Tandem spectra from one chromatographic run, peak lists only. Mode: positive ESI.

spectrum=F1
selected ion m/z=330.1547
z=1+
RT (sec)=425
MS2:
313.174 : 214 | 312.155 : 130 | 311.217 : 113 | 302.829 : 58 | 284.136 : 22
272.178 : 86 | 270.094 : 135 | 269.198 : 201 | 268.211 : 1000 | 258.101 : 107
254.190 : 48 | 217.088 : 30 | 207.148 : 615 | 189.176 : 20 | 188.054 : 22
187.126 : 54 | 186.034 : 221 | 145.154 : 54 | 124.099 : 40
//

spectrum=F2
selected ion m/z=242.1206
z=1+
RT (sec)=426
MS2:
225.084 : 177 | 224.105 : 1000 | 213.988 : 41 | 205.046 : 51 | 200.856 : 184
200.047 : 79 | 196.241 : 51 | 184.198 : 54 | 183.215 : 291 | 182.080 : 478
181.175 : 92 | 172.089 : 41 | 171.119 : 61 | 169.091 : 46 | 166.124 : 59
157.185 : 49 | 155.029 : 43 | 142.124 : 61 | 123.985 : 43 | 120.956 : 32
111.873 : 44 | 111.101 : 56
//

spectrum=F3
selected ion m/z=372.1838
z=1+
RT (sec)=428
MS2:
356.001 : 1000 | 355.193 : 237 | 354.246 : 95 | 336.980 : 53 | 326.264 : 25
314.164 : 25 | 312.293 : 38 | 287.051 : 24 | 284.261 : 22 | 283.217 : 22
249.080 : 24 | 187.130 : 24 | 186.074 : 60 | 183.096 : 24 | 177.081 : 21
169.087 : 23
//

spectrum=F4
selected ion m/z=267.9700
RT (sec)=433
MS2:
258.785 : 114 | 251.080 : 836 | 250.092 : 1000 | 240.047 : 139 | 232.161 : 165
222.114 : 141 | 196.227 : 140 | 190.186 : 100 | 183.138 : 198 | 180.195 : 157
178.066 : 415 | 177.027 : 172 | 176.156 : 439 | 169.118 : 106 | 166.062 : 106
164.975 : 107 | 152.117 : 223 | 131.104 : 131 | 129.025 : 211 | 123.126 : 89
118.922 : 107 | 111.071 : 113
//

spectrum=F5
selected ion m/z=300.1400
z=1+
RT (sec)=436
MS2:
284.040 : 1000 | 283.141 : 212 | 282.220 : 338 | 269.145 : 22 | 266.192 : 31
265.181 : 103 | 263.982 : 29 | 259.849 : 23 | 257.984 : 41 | 255.829 : 23
252.262 : 37 | 202.028 : 61 | 168.041 : 31 | 138.083 : 39 | 106.031 : 61
//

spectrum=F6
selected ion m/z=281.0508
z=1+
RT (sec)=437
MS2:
269.017 : 190 | 267.306 : 91 | 264.261 : 293 | 263.267 : 1000 | 245.286 : 448
235.201 : 184 | 225.184 : 170 | 220.936 : 172 | 209.141 : 22 | 207.100 : 534
206.000 : 308 | 205.091 : 117 | 193.232 : 161 | 188.938 : 24 | 159.165 : 84
151.070 : 143 | 149.049 : 334 | 123.015 : 129 | 104.909 : 38 | 100.042 : 67
95.128 : 34
//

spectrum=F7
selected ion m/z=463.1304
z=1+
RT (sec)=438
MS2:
446.128 : 278 | 445.054 : 1000 | 443.460 : 32 | 430.949 : 45 | 406.347 : 26
403.223 : 73 | 395.149 : 91 | 391.798 : 32 | 377.931 : 39 | 370.823 : 102
360.936 : 85 | 333.319 : 111 | 309.242 : 25 | 305.317 : 47 | 297.099 : 80
293.126 : 35 | 281.087 : 25 | 259.172 : 34 | 235.198 : 37 | 221.249 : 48
196.986 : 31 | 149.048 : 104
//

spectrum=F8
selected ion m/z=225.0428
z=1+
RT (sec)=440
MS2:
211.008 : 243 | 209.029 : 1000 | 157.165 : 26 | 116.103 : 26 | 100.079 : 27
//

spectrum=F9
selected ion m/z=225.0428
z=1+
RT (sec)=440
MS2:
212.924 : 29 | 211.105 : 160 | 208.953 : 1000 | 208.052 : 47 | 206.974 : 25
//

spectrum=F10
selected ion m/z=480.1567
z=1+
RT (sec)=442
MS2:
471.853 : 520 | 467.369 : 132 | 463.180 : 222 | 462.189 : 1000 | 461.307 : 275
456.949 : 249 | 444.205 : 285 | 422.204 : 399 | 421.338 : 269 | 420.127 : 298
417.786 : 147 | 406.350 : 206 | 394.877 : 182 | 392.367 : 151 | 391.066 : 264
387.363 : 157 | 340.327 : 163 | 334.092 : 142 | 297.267 : 130 | 290.092 : 255
219.182 : 167 | 212.094 : 178
//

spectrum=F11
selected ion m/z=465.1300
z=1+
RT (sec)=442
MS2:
448.187 : 679 | 447.509 : 936 | 446.889 : 1000 | 429.124 : 351 | 427.922 : 192
424.040 : 135 | 419.353 : 164 | 407.279 : 356 | 401.413 : 373 | 391.095 : 364
386.875 : 370 | 373.120 : 562 | 371.002 : 117 | 347.237 : 129 | 329.158 : 108
299.087 : 236 | 289.267 : 156 | 281.347 : 210 | 277.773 : 163 | 265.294 : 120
241.219 : 200 | 177.036 : 135
//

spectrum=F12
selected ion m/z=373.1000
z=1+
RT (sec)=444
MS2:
357.068 : 1000 | 356.075 : 22 | 341.035 : 29 | 301.059 : 63 | 287.007 : 926
286.010 : 180 | 285.010 : 216 | 283.048 : 86 | 270.976 : 23 | 268.996 : 386
267.999 : 73 | 266.999 : 78 | 248.981 : 33 | 149.045 : 49 | 91.058 : 20
//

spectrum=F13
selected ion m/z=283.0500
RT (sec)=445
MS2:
283.049 : 1000 | 267.015 : 8 | 266.021 : 10
//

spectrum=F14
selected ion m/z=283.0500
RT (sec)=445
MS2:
268.933 : 192 | 268.105 : 52 | 266.990 : 1000 | 251.198 : 114 | 195.224 : 275
189.136 : 120 | 185.161 : 487 | 184.180 : 560 | 147.041 : 164 | 109.071 : 58
89.068 : 167
//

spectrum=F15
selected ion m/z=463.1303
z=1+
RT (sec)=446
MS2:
445.997 : 419 | 445.172 : 964 | 444.077 : 35 | 427.885 : 36 | 421.934 : 76
404.197 : 81 | 401.213 : 38 | 395.064 : 22 | 371.036 : 1000 | 355.033 : 81
331.321 : 79 | 327.115 : 71 | 307.250 : 58 | 299.205 : 29 | 297.122 : 323
281.079 : 43 | 269.001 : 62 | 234.020 : 28 | 223.162 : 146 | 179.193 : 73
172.003 : 67 | 160.926 : 32
//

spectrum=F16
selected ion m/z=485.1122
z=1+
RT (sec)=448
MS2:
476.978 : 177 | 475.791 : 66 | 469.183 : 58 | 468.267 : 496 | 467.332 : 1000
465.258 : 38 | 458.056 : 43 | 457.064 : 214 | 450.508 : 74 | 449.069 : 84
439.261 : 54 | 426.096 : 129 | 425.361 : 97 | 409.268 : 81 | 383.095 : 203
365.278 : 89 | 355.274 : 133 | 354.187 : 224 | 353.247 : 44 | 294.078 : 68
221.080 : 41
//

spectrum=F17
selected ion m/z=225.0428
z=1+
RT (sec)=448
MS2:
211.009 : 256 | 209.029 : 1000 | 155.906 : 29 | 120.065 : 39 | 103.040 : 33
//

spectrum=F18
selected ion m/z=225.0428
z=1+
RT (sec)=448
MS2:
211.045 : 296 | 209.797 : 30 | 209.059 : 1000 | 207.253 : 40 | 183.943 : 21
183.106 : 30 | 181.100 : 21
//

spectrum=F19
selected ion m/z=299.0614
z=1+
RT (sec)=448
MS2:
289.813 : 69 | 283.049 : 1000 | 248.982 : 112 | 248.011 : 75 | 227.925 : 127
203.142 : 65 | 191.992 : 74 | 190.991 : 108 | 176.978 : 105 | 114.128 : 71
//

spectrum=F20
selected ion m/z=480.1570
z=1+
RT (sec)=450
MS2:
463.378 : 298 | 462.295 : 1000 | 460.855 : 64 | 457.778 : 169 | 443.969 : 177
438.869 : 262 | 421.300 : 37 | 420.059 : 143 | 417.232 : 87 | 416.047 : 69
339.190 : 108 | 315.061 : 62 | 301.264 : 75 | 281.315 : 52 | 273.182 : 37
250.270 : 53 | 244.236 : 45 | 174.127 : 39 | 171.149 : 97 | 163.162 : 83
155.111 : 45 | 154.134 : 43
//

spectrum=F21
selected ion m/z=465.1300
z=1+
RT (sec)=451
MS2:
448.203 : 102 | 447.363 : 1000 | 446.106 : 37 | 439.268 : 49 | 424.195 : 75
407.419 : 39 | 404.344 : 171 | 401.491 : 125 | 397.327 : 70 | 377.254 : 130
373.119 : 353 | 371.209 : 34 | 353.331 : 31 | 304.008 : 204 | 279.276 : 306
214.260 : 200 | 167.077 : 45 | 153.177 : 58 | 151.056 : 42
//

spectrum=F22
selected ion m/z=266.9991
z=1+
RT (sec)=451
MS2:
267.000 : 1000 | 265.013 : 8 | 251.968 : 9 | 250.966 : 21 | 237.921 : 121
227.926 : 271 | 224.978 : 13 | 209.914 : 17 | 202.831 : 7 | 183.092 : 18
179.036 : 32 | 145.105 : 24 | 129.074 : 21
//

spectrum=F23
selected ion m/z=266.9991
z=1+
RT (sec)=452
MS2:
249.146 : 1000 | 231.262 : 112 | 224.848 : 135 | 224.171 : 150 | 221.080 : 205
210.998 : 168 | 192.953 : 76 | 183.087 : 73 | 179.197 : 321 | 176.930 : 317
176.126 : 277 | 169.129 : 60 | 166.976 : 90 | 162.982 : 70 | 153.067 : 134
152.086 : 125 | 145.032 : 127 | 139.011 : 120 | 136.990 : 185 | 123.038 : 370
121.009 : 234 | 107.017 : 85
//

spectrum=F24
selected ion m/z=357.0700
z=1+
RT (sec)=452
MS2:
357.068 : 1000 | 355.051 : 12 | 341.039 : 25 | 326.853 : 125 | 316.858 : 287
298.848 : 23 | 287.007 : 541 | 286.010 : 188 | 285.010 : 167 | 270.974 : 15
268.996 : 225 | 268.000 : 64 | 267.968 : 107 | 266.999 : 56 | 248.984 : 20
237.920 : 17 | 227.926 : 49 | 207.026 : 15 | 190.995 : 12 | 91.057 : 13
//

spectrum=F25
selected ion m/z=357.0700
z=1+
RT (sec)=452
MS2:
341.040 : 146 | 340.396 : 24 | 339.188 : 62 | 321.270 : 56 | 315.284 : 37
288.206 : 57 | 287.010 : 426 | 286.143 : 136 | 285.041 : 76 | 271.109 : 61
269.840 : 75 | 268.993 : 1000 | 268.107 : 128 | 266.866 : 130 | 265.163 : 51
//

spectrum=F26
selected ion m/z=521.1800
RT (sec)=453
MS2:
505.211 : 232 | 503.548 : 1000 | 502.578 : 478 | 487.047 : 269 | 485.517 : 241
474.119 : 126 | 463.433 : 166 | 461.166 : 187 | 445.299 : 145 | 442.929 : 188
433.461 : 124 | 397.306 : 103 | 386.314 : 95 | 385.324 : 288 | 351.947 : 99
349.374 : 122 | 303.210 : 207 | 299.191 : 123 | 297.048 : 160 | 283.076 : 422
230.019 : 122 | 155.115 : 123
//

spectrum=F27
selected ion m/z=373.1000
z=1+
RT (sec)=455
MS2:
357.067 : 1000 | 352.151 : 46 | 341.036 : 62 | 323.818 : 47 | 301.057 : 60
299.724 : 36 | 287.007 : 875 | 286.009 : 78 | 285.010 : 242 | 283.050 : 77
268.996 : 344 | 267.000 : 67 | 248.978 : 76 | 192.975 : 37 | 186.060 : 36
151.041 : 36
//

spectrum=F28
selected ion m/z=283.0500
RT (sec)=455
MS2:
283.049 : 1000 | 266.987 : 8 | 250.981 : 8 | 211.050 : 7 | 192.976 : 6
165.011 : 7 | 90.016 : 6
//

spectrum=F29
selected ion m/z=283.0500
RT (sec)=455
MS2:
266.910 : 822 | 265.312 : 1000 | 250.724 : 106 | 247.313 : 475 | 237.246 : 296
225.093 : 40 | 223.221 : 117 | 187.168 : 49 | 175.210 : 185 | 169.216 : 48
167.073 : 86 | 165.168 : 190 | 118.900 : 87 | 89.068 : 407 | 80.019 : 40
//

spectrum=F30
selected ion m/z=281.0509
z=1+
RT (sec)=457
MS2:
268.911 : 78 | 267.060 : 80 | 264.232 : 169 | 263.250 : 1000 | 253.273 : 54
251.092 : 98 | 245.150 : 101 | 237.002 : 90 | 235.251 : 214 | 225.081 : 92
223.196 : 75 | 221.226 : 153 | 217.250 : 55 | 207.126 : 392 | 206.081 : 636
204.996 : 280 | 189.006 : 59 | 175.122 : 101 | 151.980 : 117 | 148.979 : 345
133.047 : 76 | 121.129 : 59
//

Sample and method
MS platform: LTQ Velos ETD
Method: LC-MS/MS lipidomics, positive mode
Run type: blank
Project: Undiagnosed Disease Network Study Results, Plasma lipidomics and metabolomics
